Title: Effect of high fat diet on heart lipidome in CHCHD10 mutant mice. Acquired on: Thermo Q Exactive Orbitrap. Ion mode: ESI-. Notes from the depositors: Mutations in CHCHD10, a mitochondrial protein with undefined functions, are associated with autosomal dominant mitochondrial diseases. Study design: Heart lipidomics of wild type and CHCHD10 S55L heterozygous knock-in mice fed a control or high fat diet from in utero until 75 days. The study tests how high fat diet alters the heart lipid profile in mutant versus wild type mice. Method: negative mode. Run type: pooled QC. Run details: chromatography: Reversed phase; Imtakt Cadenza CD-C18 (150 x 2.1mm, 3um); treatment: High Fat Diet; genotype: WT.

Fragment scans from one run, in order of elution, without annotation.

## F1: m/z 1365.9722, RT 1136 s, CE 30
162.998 | 1.000 / 224.826 | 0.929 / 328.721 | 0.950 / 375.653 | 0.979

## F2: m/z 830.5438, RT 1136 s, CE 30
78.959 | 0.029 / 168.043 | 0.036 / 224.068 | 0.027 / 279.233 | 1.000 / 281.248 | 0.068 / 283.264 | 0.417 /
303.232 | 0.015 / 307.266 | 0.033 / 508.340 | 0.031 / 770.570 | 0.243

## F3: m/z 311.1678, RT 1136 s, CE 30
112.964 | 0.016 / 183.012 | 0.097 / 299.146 | 0.021 / 311.169 | 1.000

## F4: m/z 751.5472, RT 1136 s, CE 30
179.805 | 0.493 / 305.249 | 1.000 / 306.253 | 0.648 / 330.253 | 0.718 / 734.315 | 0.445 / 751.545 | 0.725

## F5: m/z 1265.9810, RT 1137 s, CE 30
51.015 | 0.600 / 64.901 | 0.717 / 235.858 | 0.793 / 237.769 | 0.821 / 460.072 | 0.939 / 630.954 | 0.904 /
761.961 | 0.855 / 1000.648 | 1.000 / 1238.059 | 0.980

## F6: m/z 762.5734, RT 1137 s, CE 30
78.959 | 0.076 / 140.012 | 0.011 / 196.038 | 0.026 / 212.171 | 0.011 / 253.255 | 0.014 / 255.233 | 1.000 /
256.237 | 0.015 / 285.259 | 0.013 / 303.235 | 0.020 / 329.249 | 0.365 / 450.297 | 0.050 / 464.313 | 0.077 /
487.282 | 0.011 / 616.519 | 0.011 / 702.543 | 0.198

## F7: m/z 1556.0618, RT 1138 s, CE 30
54.487 | 0.059 / 59.014 | 0.067 / 88.675 | 0.087 / 91.807 | 0.238 / 127.014 | 0.091 / 193.014 | 0.088 /
223.705 | 0.091 / 283.265 | 0.942 / 291.645 | 0.095 / 303.232 | 1.000 / 312.497 | 0.095 / 473.396 | 0.083 /
627.034 | 0.087 / 766.526 | 0.124 / 1096.234 | 0.095 / 1474.228 | 0.116

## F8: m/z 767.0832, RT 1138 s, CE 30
59.013 | 0.024 / 78.959 | 0.065 / 140.012 | 0.085 / 158.994 | 0.010 / 196.038 | 0.081 / 200.063 | 0.010 /
259.243 | 0.063 / 283.264 | 0.695 / 284.268 | 0.133 / 303.233 | 1.000 / 304.107 | 0.011 / 304.236 | 0.162 /
398.327 | 0.011 / 480.309 | 0.066 / 605.117 | 0.012 / 750.916 | 0.011

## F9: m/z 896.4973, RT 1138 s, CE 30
65.044 | 0.174 / 103.867 | 0.193 / 196.038 | 0.479 / 283.264 | 1.000 / 297.999 | 0.250 / 303.235 | 0.408 /
354.182 | 0.205 / 564.259 | 0.286 / 896.499 | 0.345

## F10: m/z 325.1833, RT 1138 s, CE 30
131.827 | 0.024 / 174.889 | 0.023 / 183.012 | 0.089 / 325.184 | 1.000

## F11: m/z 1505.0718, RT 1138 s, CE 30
51.512 | 0.134 / 60.745 | 0.149 / 65.980 | 0.157 / 80.792 | 0.195 / 84.889 | 0.166 / 85.309 | 0.175 /
87.720 | 0.176 / 88.764 | 0.172 / 90.342 | 0.154 / 107.440 | 0.189 / 146.345 | 0.214 / 161.918 | 0.168 /
176.957 | 0.204 / 183.766 | 0.160 / 201.160 | 0.178 / 283.265 | 0.188 / 303.233 | 1.000 / 405.563 | 0.182 /
548.608 | 0.188 / 553.344 | 0.195 / 861.932 | 0.224 / 1191.144 | 0.228

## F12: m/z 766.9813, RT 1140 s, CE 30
59.013 | 0.040 / 78.959 | 0.054 / 140.012 | 0.099 / 196.038 | 0.071 / 205.197 | 0.014 / 259.243 | 0.097 /
283.231 | 0.010 / 283.264 | 0.737 / 284.268 | 0.123 / 303.233 | 1.000 / 304.236 | 0.154 / 334.290 | 0.011 /
412.727 | 0.010 / 480.309 | 0.063 / 481.316 | 0.015
